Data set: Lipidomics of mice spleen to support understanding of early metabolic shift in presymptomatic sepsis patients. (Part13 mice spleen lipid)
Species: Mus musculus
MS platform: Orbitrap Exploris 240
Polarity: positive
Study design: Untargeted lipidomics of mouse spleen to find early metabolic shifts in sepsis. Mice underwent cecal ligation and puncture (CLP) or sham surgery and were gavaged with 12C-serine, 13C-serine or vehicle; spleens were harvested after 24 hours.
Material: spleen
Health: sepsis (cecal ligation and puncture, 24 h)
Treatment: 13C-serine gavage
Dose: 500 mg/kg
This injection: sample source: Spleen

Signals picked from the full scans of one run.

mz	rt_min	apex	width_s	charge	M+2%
652.661	15.07	4.1e5	4	1	-
1353.413	15.07	3.7e5	3	-	-
1261.325	15.07	3.4e5	3	-	-
804.237	15.07	3.4e5	3	2	-
445.120	15.07	3.2e5	4	-	-
1378.447	15.08	1.0e6	4	1	99
1364.436	15.08	8.6e5	4	1	-
1296.350	15.08	6.5e5	12	1	107
1337.201	15.08	4.6e5	3	-	-
203.086	15.08	4.4e5	4	-	-
1377.441	15.08	3.9e5	4	-	-
359.029	15.08	3.4e5	4	-	-
355.070	15.08	2.8e5	5	-	-
1339.306	15.09	1.2e6	15	-	-
838.671	15.09	5.6e5	4	1	-
299.062	15.09	3.5e5	5	-	-
920.312	15.10	5.2e5	3	-	-
921.312	15.10	5.2e5	4	1	42
1394.370	15.10	3.2e5	10	1	-
1341.300	15.11	9.8e5	15	1	44
1279.367	15.11	4.3e5	3	1	65
1306.313	15.11	3.4e5	10	-	-
1278.364	15.11	3.3e5	3	-	-
1254.246	15.11	3.2e5	7	-	-
1352.342	15.12	9.4e5	3	1	-
1408.415	15.12	3.3e5	3	1	-
1248.250	15.14	1.9e6	7	1	-
1491.007	15.17	1.0e6	5	1	-
1440.991	15.18	1.4e6	5	1	44
1110.360	15.18	6.0e5	4	1	109
1491.317	15.18	4.9e5	40	-	-
1445.944	15.18	3.8e5	4	1	39
1488.317	15.18	3.5e5	28	-	-
1038.357	15.21	1.6e6	4	1	94
745.657	15.21	9.2e5	9	1	-
990.275	15.21	3.9e5	4	2	-
993.264	15.21	3.1e5	5	2	-
1292.385	15.22	3.8e6	3	-	-
1471.959	15.22	1.3e6	5	1	46
1449.980	15.22	8.4e5	4	1	39
1350.447	15.22	6.0e5	3	1	44
670.635	15.22	4.5e5	3	1	-
1348.448	15.22	3.5e5	3	1	-
760.678	15.22	3.0e5	9	-	-
936.823	15.22	2.8e5	7	1	-
675.592	15.23	4.5e5	3	1	-
1493.935	15.23	3.0e5	3	1	-
841.246	15.25	1.1e6	3	-	-
841.747	15.27	1.9e6	3	2	-
1452.462	15.29	8.8e5	3	1	-
1438.457	15.29	7.9e5	4	1	-
1493.022	15.29	7.8e5	5	1	37
1489.320	15.29	5.4e5	34	1	-
1411.202	15.29	4.0e5	3	1	-
1492.315	15.29	3.6e5	34	-	-
1451.458	15.30	4.6e5	3	-	-
1188.284	15.30	3.3e5	5	1	109
1212.464	15.30	3.0e5	3	1	-
1114.300	15.32	5.3e5	3	1	106
712.646	15.32	5.3e5	5	1	-
1426.369	15.33	5.3e5	3	1	-
1027.283	15.36	3.4e5	4	2	-
994.330	15.37	3.0e5	4	1	83
1443.006	15.41	7.3e5	5	1	45
870.696	15.41	3.1e5	4	1	-
878.256	15.42	3.1e6	4	2	-
1128.316	15.42	3.1e6	3	1	-
1366.404	15.42	1.9e6	4	1	-
1184.378	15.42	5.0e5	3	1	-
1423.467	15.42	3.3e5	3	1	101
1473.976	15.45	9.9e5	5	1	40
1113.377	15.46	1.1e6	4	1	55
1112.376	15.46	8.7e5	4	-	-
1451.996	15.46	4.1e5	5	1	42
756.702	15.47	4.7e5	4	1	19
816.707	15.47	3.3e5	5	1	-
1495.037	15.48	1.1e6	5	1	39
623.002	15.48	4.3e5	4	2	-
1064.292	15.49	4.0e5	3	2	-
1230.421	15.53	2.4e6	3	1	-
1286.484	15.53	3.5e5	3	1	106
1188.315	15.55	2.9e5	3	1	-
961.819	15.58	4.2e5	4	1	29
481.413	15.58	3.6e5	4	2	-
868.739	15.58	2.9e5	5	1	-
1441.423	15.62	1.4e6	3	1	98
1440.423	15.62	9.3e5	3	-	-
894.755	15.63	5.8e5	4	1	22
899.710	15.63	2.9e5	4	1	23
1101.303	15.64	3.0e5	4	2	-
1202.335	15.65	2.1e6	3	1	-
1258.398	15.65	4.4e5	3	1	-
1445.023	15.66	3.8e5	6	1	45
1471.037	15.67	1.9e6	5	1	45
1186.394	15.67	5.0e5	3	-	-
944.771	15.67	4.0e5	5	1	36
1475.991	15.67	3.9e5	5	1	54
908.749	15.69	1.4e6	4	1	21
1187.395	15.69	6.0e5	3	1	67
863.691	15.69	4.5e5	4	1	28
936.781	15.70	3.1e6	3	1	27
885.673	15.70	2.5e6	4	1	21
922.766	15.70	1.6e6	4	1	27
901.648	15.70	1.2e6	4	1	29
1497.053	15.70	6.3e5	5	1	37
740.677	15.72	5.5e5	5	1	13
1304.439	15.73	1.9e6	3	1	-
779.108	15.73	3.1e5	3	-	-
1138.811	15.76	5.2e5	3	2	-
792.707	15.76	5.0e5	5	1	22
797.663	15.76	2.9e5	5	1	-
818.724	15.79	9.4e5	5	1	19
823.679	15.79	4.7e5	5	1	15
920.771	15.79	4.5e5	5	1	-
874.785	15.79	3.5e5	5	1	-
637.018	15.81	3.3e5	3	2	-
844.739	15.83	2.4e6	5	1	21
849.694	15.83	1.1e6	5	1	20
865.669	15.83	7.5e5	5	1	24
900.801	15.83	7.2e5	5	1	22
886.787	15.83	4.6e5	5	1	24
1277.354	15.86	2.2e6	3	1	77
1276.354	15.86	1.7e6	3	-	-
891.684	15.86	1.1e6	5	1	26
1332.417	15.86	3.6e5	3	1	-
870.755	15.87	3.7e6	6	1	22
875.710	15.87	1.8e6	5	1	22
912.802	15.87	7.2e5	6	1	-
926.816	15.88	1.0e6	7	1	22
1262.414	15.88	4.8e5	3	1	41
1260.413	15.88	3.5e5	3	1	-
917.700	15.89	2.8e6	4	1	27
938.818	15.89	1.6e6	4	1	30
924.801	15.89	1.2e6	4	1	-
1473.053	15.89	3.8e5	5	1	57
952.833	15.90	2.8e6	4	1	25
742.675	15.91	2.3e6	9	1	13
728.659	15.91	1.5e6	9	1	17
721.553	15.92	1.3e6	9	1	-
1378.458	15.92	1.2e6	4	1	-
683.601	15.92	1.2e6	9	1	12
920.770	15.93	6.9e5	5	1	-
925.727	15.93	3.3e5	5	1	-
941.700	15.93	2.8e5	5	1	-
976.832	15.93	2.8e5	4	1	-
946.786	15.94	6.2e5	4	1	-
989.847	15.94	4.8e5	4	1	25
495.428	15.94	3.2e5	4	2	-
951.742	15.94	3.2e5	5	1	-
862.771	15.98	5.3e5	3	2	-
862.270	15.98	3.0e5	3	-	-
824.768	16.00	5.2e5	9	1	26
858.755	16.00	3.1e5	5	1	34
1351.373	16.05	1.6e6	4	1	86
1350.372	16.05	1.1e6	4	-	-
949.805	16.05	3.4e5	5	1	-
922.786	16.07	1.2e6	4	1	36
794.723	16.07	7.6e5	6	1	-
768.708	16.07	6.5e5	7	1	-
927.742	16.07	6.2e5	4	1	22
943.716	16.07	4.5e5	4	1	-
901.726	16.07	4.4e5	5	1	-
978.848	16.07	4.0e5	4	1	26
799.679	16.07	3.7e5	6	1	-
952.832	16.07	3.4e5	4	1	-
917.700	16.07	3.1e5	3	1	-
850.784	16.08	4.0e5	6	1	22
825.695	16.10	1.6e6	4	1	16
876.800	16.10	1.3e6	5	1	21
841.668	16.10	7.4e5	5	1	22
1452.477	16.10	7.4e5	3	1	-
862.786	16.10	5.7e5	5	1	23
820.739	16.11	3.4e6	5	1	17
888.802	16.11	1.8e6	4	1	21
902.816	16.12	2.8e6	6	1	25
867.684	16.12	2.3e6	5	1	22
900.279	16.12	1.2e6	4	1	36
899.280	16.12	4.8e5	4	-	-
202.078	16.17	1.7e6	5	1	-
968.865	16.17	4.0e5	3	1	-
925.804	16.18	9.2e5	7	-	-
782.723	16.18	5.1e5	9	1	-
939.812	16.18	4.5e5	4	-	-
913.797	16.18	3.8e5	4	-	-
982.877	16.18	3.7e5	5	1	-
203.086	16.18	3.5e5	5	-	-
714.619	16.19	5.3e5	4	1	-
721.580	16.19	3.9e5	20	-	-
838.786	16.19	3.1e5	8	1	-
922.786	16.20	7.6e5	5	1	-
948.801	16.20	5.5e5	7	1	-
735.547	16.20	2.9e5	4	-	-
787.678	16.20	2.8e5	7	1	-
924.801	16.21	1.2e6	7	-	-
929.757	16.21	5.6e5	12	1	-
980.863	16.21	4.7e5	5	1	-
927.742	16.21	3.5e5	4	1	-
978.847	16.21	3.2e5	5	1	-
952.832	16.21	2.7e5	5	1	-
1424.391	16.22	1.0e6	4	1	-
945.729	16.22	3.8e5	13	1	-
1481.456	16.22	3.3e5	4	1	101
1100.313	16.25	3.2e6	3	-	-
808.739	16.25	3.4e5	8	1	-
936.789	16.26	1.1e6	4	2	-
936.289	16.26	6.0e5	4	-	-
860.771	16.28	6.8e5	5	1	-
865.726	16.28	3.6e5	4	1	-
950.817	16.30	6.1e5	8	1	-
955.773	16.30	3.4e5	5	1	22
891.742	16.30	2.9e5	5	1	-
886.786	16.31	5.6e5	6	1	-
1006.879	16.31	2.8e5	6	1	29
912.801	16.32	3.0e5	5	1	-
931.760	16.32	2.9e5	10	1	-
1137.321	16.36	2.2e6	3	-	-
913.893	16.36	3.5e5	4	1	-
828.792	16.37	2.8e6	4	-	-
884.855	16.37	1.1e6	5	-	-
833.748	16.37	9.6e5	4	-	-
870.836	16.37	6.4e5	4	-	-
849.722	16.37	3.9e5	3	-	-
902.742	16.37	2.9e5	3	-	-
855.814	16.38	6.6e5	4	-	-
973.298	16.38	6.5e5	4	-	-
856.818	16.38	6.1e5	5	-	-
843.684	16.38	5.2e5	4	1	-
801.694	16.38	4.8e5	5	1	-
899.875	16.38	3.7e5	4	1	-
822.755	16.39	3.6e6	5	1	20
973.798	16.39	1.2e6	3	2	-
827.710	16.39	1.2e6	5	1	-
852.800	16.39	7.2e5	5	1	24
864.801	16.39	6.3e5	4	1	-
1498.409	16.39	4.0e5	3	1	-
838.785	16.39	3.4e5	8	1	-
796.739	16.40	1.6e6	6	1	20
878.815	16.40	1.6e6	5	1	16
869.700	16.41	2.1e6	5	1	23
700.597	16.41	5.2e5	11	1	-
964.716	16.41	3.1e5	5	-	-
890.818	16.42	2.8e6	5	1	36
202.078	16.42	2.6e6	7	1	-
888.801	16.42	2.8e5	3	-	-
203.086	16.43	4.9e5	7	-	-
915.816	16.43	4.5e5	4	-	-
970.877	16.43	4.3e5	5	1	-
723.535	16.43	3.5e5	9	1	-
941.828	16.43	3.4e5	7	-	-
982.880	16.46	1.3e6	5	1	-
968.864	16.46	6.5e5	5	1	-
954.847	16.46	4.9e5	5	1	-
1174.331	16.47	1.6e6	3	2	-
931.773	16.47	1.1e6	5	1	25
947.747	16.47	6.7e5	4	1	30
1010.808	16.50	1.1e6	3	2	-
1010.307	16.50	5.5e5	3	-	-
810.755	16.52	6.3e5	9	1	19
866.818	16.53	4.3e5	8	1	18
1128.990	16.53	4.2e5	4	1	35
836.770	16.53	4.1e5	7	1	-
815.710	16.53	3.5e5	7	1	16
862.786	16.55	6.1e5	6	1	-
867.742	16.55	3.2e5	6	1	15
952.833	16.56	3.2e5	9	1	-
1211.340	16.57	1.2e6	3	2	-
888.802	16.57	8.7e5	5	1	-
893.757	16.57	4.5e5	5	1	16
945.868	16.57	2.7e5	5	-	-
914.816	16.58	5.0e5	5	1	-
1047.317	16.61	4.1e5	3	2	-
1248.350	16.67	7.9e5	3	2	-
855.742	16.68	2.9e6	4	1	19
892.833	16.68	1.4e6	4	1	-
871.715	16.68	1.1e6	5	1	24
829.726	16.68	7.7e5	5	1	18
918.849	16.69	3.4e6	5	1	21
944.865	16.69	3.1e6	5	1	29
897.731	16.69	2.9e6	5	1	26
824.770	16.69	2.3e6	4	1	17
880.832	16.69	1.4e6	5	1	22
845.701	16.69	4.2e5	5	1	-
930.846	16.70	3.1e6	4	1	-
923.747	16.70	3.0e6	5	1	27
970.880	16.70	6.8e5	5	1	-
866.819	16.70	4.7e5	5	1	-
984.895	16.71	1.7e6	5	1	39
933.789	16.71	1.4e6	4	1	24
949.762	16.71	8.0e5	5	1	22
956.863	16.71	7.5e5	4	1	-
943.845	16.71	2.9e5	4	-	-
1084.327	16.72	3.2e5	3	2	-
1285.860	16.76	1.5e6	3	2	-
1285.360	16.76	5.9e5	3	-	-
1322.369	16.83	4.7e5	3	2	-
890.815	16.85	5.3e5	5	1	-
838.786	16.85	5.1e5	9	1	18
916.830	16.85	4.4e5	5	1	-
894.849	16.85	4.1e5	7	1	26
675.678	16.87	2.8e6	4	1	11
1332.318	16.87	9.4e5	4	-	-
680.634	16.87	8.2e5	4	1	12
1354.251	16.87	6.4e5	5	1	52
1316.295	16.87	5.4e5	3	1	40
1026.996	16.87	4.9e5	4	1	31
1337.261	16.87	3.9e5	5	-	-
696.608	16.87	3.4e5	5	1	-
1326.278	16.88	6.0e5	3	1	44
1331.231	16.89	3.5e5	4	1	-
1158.846	16.91	3.9e5	3	2	-
1359.378	16.92	3.0e5	3	2	-
960.895	16.95	1.4e6	5	1	24
930.849	16.95	1.2e6	5	1	-
909.789	16.95	1.2e6	5	1	22
986.911	16.95	6.4e5	5	1	28
883.773	16.95	6.3e5	4	1	20
935.804	16.95	5.5e5	5	1	23
946.880	16.95	5.1e5	5	1	27
904.833	16.96	2.5e6	5	1	27
878.818	16.96	1.3e6	4	1	-
852.802	16.96	9.0e5	5	1	20
934.879	16.96	8.1e5	4	1	26
925.763	16.96	6.2e5	4	1	32
908.864	16.97	5.8e5	5	1	19
857.757	16.97	5.1e5	5	1	-
1396.888	17.00	5.6e5	3	2	-
880.833	17.22	6.4e5	5	1	20
936.896	17.22	4.1e5	5	1	26
885.789	17.22	3.4e5	5	1	-
908.864	17.46	3.8e5	5	1	22
1195.125	17.79	5.0e5	5	1	47
1263.187	18.02	9.1e5	4	1	46
1331.250	18.24	3.5e5	4	1	53
371.240	19.27	4.3e5	246	-	-
228.105	19.40	7.7e5	187	-	-
216.923	20.98	3.4e5	205	-	-
217.105	20.99	3.1e5	99	-	-
388.394	21.00	3.2e6	186	1	5
360.363	21.00	1.7e6	173	1	4
488.301	21.00	6.0e5	3	-	-
295.957	21.01	5.0e5	16	1	-
226.952	21.02	1.3e6	8	1	-
272.944	21.02	4.6e5	8	1	11
242.925	21.02	2.9e5	6	-	-
430.914	21.03	6.1e5	7	1	-
362.926	21.03	4.8e5	6	1	-
566.889	21.03	3.9e5	5	-	-
498.901	21.03	3.6e5	6	-	-
395.411	21.03	3.3e5	3	1	-
408.919	21.03	2.8e5	7	1	18
288.922	21.04	8.4e5	12	1	-
424.897	21.04	3.4e5	7	-	-
